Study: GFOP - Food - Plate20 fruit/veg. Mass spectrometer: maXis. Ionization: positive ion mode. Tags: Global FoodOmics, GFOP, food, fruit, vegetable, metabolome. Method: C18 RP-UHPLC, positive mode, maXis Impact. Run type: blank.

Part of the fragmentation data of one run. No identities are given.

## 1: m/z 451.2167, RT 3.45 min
451.2156[100]
275.1121[4]

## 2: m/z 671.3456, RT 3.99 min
671.3464[100]
623.0367[8]
613.3528[4]
622.0334[3]

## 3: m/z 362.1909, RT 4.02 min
362.1926[100]
89.0601[42]
161.0639[21]
359.6857[21]
207.0512[21]
133.0870[20]

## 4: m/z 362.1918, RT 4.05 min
183.1493[100]
156.1395[79]
72.0793[12]
184.1490[3]

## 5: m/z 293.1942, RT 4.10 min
230.1075[100]
248.1167[74]
212.0948[31]
72.0823[19]
207.0894[14]
194.0833[12]
193.1224[12]
257.1195[12]
202.1287[9]
231.1096[8]

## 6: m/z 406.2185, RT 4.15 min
406.2193[100]
133.0852[17]
89.0611[16]
403.7119[8]
144.0794[7]
403.2138[6]
177.1127[5]
404.2069[5]
196.0802[4]

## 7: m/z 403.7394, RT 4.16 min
89.0615[100]
133.0872[65]
277.1001[64]
177.1143[46]
381.1909[40]
240.1134[38]
233.0688[36]

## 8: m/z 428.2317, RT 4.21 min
428.2316[100]
425.2223[19]
133.0872[14]
425.7267[8]
89.0612[7]
177.1124[5]
218.1032[4]
221.1436[4]
144.0793[4]
403.2102[3]

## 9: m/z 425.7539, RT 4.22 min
133.0868[100]
177.1133[84]
89.0588[57]
207.0552[37]
144.0790[35]
403.7019[25]

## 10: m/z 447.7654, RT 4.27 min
133.0856[100]
89.0603[72]
177.1090[53]
144.0768[39]
134.0901[25]
166.0885[25]
277.0959[19]
240.1092[18]
207.0567[18]

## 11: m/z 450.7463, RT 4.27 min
450.7465[100]
133.0867[34]
447.7412[18]
448.2393[13]
89.0595[10]

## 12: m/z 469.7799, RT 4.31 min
133.0858[100]
89.0602[67]
177.1137[55]
144.0775[50]
221.1386[27]
131.0694[20]
80.0545[15]
